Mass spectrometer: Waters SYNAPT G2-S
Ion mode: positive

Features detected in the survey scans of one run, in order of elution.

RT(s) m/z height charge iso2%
260 269.911 7.9e2 - -
260 201.164 5.9e2 - -
264 301.162 3.1e3 - -
264 271.206 2.6e3 - -
264 291.156 2.3e3 - -
264 163.075 2.1e3 - -
264 140.069 2.0e3 - -
264 356.241 2.0e3 - -
264 177.127 2.0e3 - -
264 203.070 1.9e3 - -
264 284.070 1.8e3 - -
264 232.997 1.7e3 - -
264 266.060 1.6e3 - -
264 175.112 1.6e3 - -
264 233.152 1.5e3 - -
264 181.122 1.1e3 - -
264 217.122 1.0e3 - -
264 115.039 9.9e2 - -
264 154.967 8.5e2 - -
264 307.151 7.8e2 - -
264 301.105 7.3e2 - -
264 233.082 7.1e2 - -
264 189.055 4.2e2 - -
267 147.117 2.7e3 - -
267 191.143 2.0e3 - -
267 110.976 7.9e2 - -
272 235.132 1.9e3 - -
272 297.168 1.4e3 - -
276 433.152 1.7e3 - -
276 411.198 1.3e3 - -
276 197.132 1.1e3 - -
276 144.992 6.2e2 - -
280 229.087 2.7e3 - -
280 165.090 1.9e3 - -
280 217.032 1.1e3 - -
280 209.928 8.0e2 - -
280 110.009 3.5e2 - -
284 121.066 2.4e3 - -
284 327.167 2.2e3 - -
284 251.163 1.8e3 - -
284 318.227 1.4e3 - -
284 183.081 9.8e2 - -
284 159.957 7.1e2 - -
284 209.940 7.0e2 - -
284 465.171 5.3e2 - -
284 195.087 4.8e2 - -
289 249.110 3.3e3 - -
289 179.035 3.2e3 - -
289 385.146 2.9e3 - -
289 196.976 2.0e3 - -
289 180.025 2.0e3 - -
289 137.060 1.6e3 - -
289 301.074 1.6e3 - -
289 427.157 1.5e3 - -
289 263.127 1.4e3 - -
289 214.986 1.3e3 - -
289 471.181 6.6e2 - -
289 181.072 4.3e2 - -
292 467.188 1.1e3 - -
292 316.212 8.6e2 - -
292 407.127 8.0e2 - -
296 231.100 2.8e3 - -
296 233.077 2.6e3 - -
296 151.076 2.5e3 - -
296 170.073 2.4e3 - -
296 383.132 2.2e3 - -
296 152.062 1.6e3 - -
296 253.196 1.6e3 - -
296 149.097 1.5e3 - -
296 305.102 1.1e3 - -
296 169.065 9.8e2 - -
296 427.194 6.9e2 - -
296 311.085 6.2e2 - -
300 223.095 3.0e3 - -
300 217.159 1.6e3 - -
300 421.109 1.3e3 - -
300 112.956 1.1e3 - -
300 102.013 1.0e3 - -
300 117.935 9.3e2 - -
300 181.933 8.8e2 - -
300 411.234 5.0e2 - -
300 389.815 3.7e2 - -
300 469.172 3.7e2 - -
300 150.915 3.2e2 - -
304 407.131 3.3e3 1 -
304 245.894 2.1e3 - -
304 208.944 1.8e3 - -
304 191.941 1.6e3 - -
304 250.900 1.4e3 - -
304 130.967 1.3e3 - -
304 218.928 1.3e3 - -
304 236.939 1.2e3 - -
304 286.920 9.4e2 - -
304 158.962 9.2e2 - -
304 114.971 8.6e2 - -
304 309.937 8.3e2 - -
304 138.964 6.8e2 - -
304 214.917 6.6e2 - -
304 243.102 5.7e2 - -
304 156.890 4.6e2 - -
304 199.181 3.8e2 - -
304 290.859 3.8e2 - -
309 513.107 2.9e3 - -
309 133.065 2.4e3 - -
309 499.147 1.3e3 - -
309 192.949 9.3e2 - -
309 594.177 8.1e2 - -
309 107.050 6.8e2 - -
309 309.082 6.0e2 - -
309 184.885 5.3e2 - -
309 179.067 4.9e2 - -
309 431.129 4.6e2 - -
309 196.912 3.6e2 - -
309 124.956 3.1e2 - -
309 193.132 2.7e2 - -
312 123.081 3.3e3 - -
312 203.106 2.0e3 - -
312 231.060 1.8e3 - -
312 295.164 7.8e2 - -
312 277.107 7.1e2 - -
312 299.091 6.7e2 - -
312 179.991 5.6e2 - -
317 528.069 2.9e3 - -
317 239.059 1.7e3 - -
317 254.023 1.4e3 - -
317 253.087 1.2e3 - -
317 115.965 1.1e3 - -
317 195.069 5.3e2 - -
317 270.908 4.1e2 - -
317 220.111 4.0e2 - -
317 229.155 3.5e2 - -
317 101.940 2.9e2 - -
320 411.162 3.1e3 - -
320 409.145 2.7e3 1 -
320 401.177 1.9e3 - -
320 445.110 1.8e3 - -
320 207.047 1.1e3 - -
320 141.959 7.9e2 - -
320 331.209 7.8e2 - -
320 181.076 6.9e2 - -
320 415.157 5.2e2 - -
320 103.956 2.7e2 - -
324 407.166 3.1e3 - -
324 473.198 2.1e3 - -
324 138.055 3.7e2 - -
324 279.864 3.3e2 - -
329 168.102 1.8e3 - -
329 167.917 1.4e3 - -
329 151.923 1.2e3 - -
329 126.972 1.2e3 - -
329 179.917 3.6e2 - -
332 192.922 9.1e2 - -
332 196.098 9.0e2 - -
332 108.081 7.3e2 - -
332 188.938 3.0e2 - -
337 130.050 3.1e3 - -
337 276.159 2.1e3 - -
337 131.951 4.7e2 - -
340 486.233 2.8e3 - -
340 298.201 2.1e3 - -
340 217.105 8.0e2 - -
345 341.120 2.7e3 - -
345 149.060 2.6e3 - -
345 327.168 1.7e3 - -
345 425.141 1.7e3 - -
345 209.117 1.6e3 - -
345 383.132 1.5e3 - -
345 488.248 1.1e3 - -
345 223.132 1.1e3 - -
349 157.101 3.4e3 - -
349 229.142 3.3e3 - -
349 193.122 1.2e3 - -
352 389.230 3.1e3 - -
352 467.188 2.6e3 - -
352 217.122 2.4e3 - -
352 423.164 2.3e3 - -
352 236.167 2.1e3 - -
352 311.146 2.0e3 - -
352 581.229 2.0e3 - -
352 151.076 1.8e3 - -
352 247.133 1.8e3 - -
352 171.117 1.3e3 - -
352 152.987 9.9e2 - -
352 141.984 9.1e2 - -
357 245.116 3.2e3 - -
357 201.128 2.7e3 - -
357 407.163 2.2e3 - -
357 147.080 2.2e3 - -
357 203.180 1.9e3 - -
357 161.060 1.8e3 - -
357 530.248 1.5e3 - -
357 126.092 7.8e2 - -
357 290.142 6.5e2 - -
361 427.158 2.9e3 - -
361 428.279 1.2e3 - -
361 175.075 1.1e3 - -
366 299.200 3.4e3 - -
366 161.096 3.2e3 - -
366 207.101 2.9e3 - -
366 189.090 2.8e3 - -
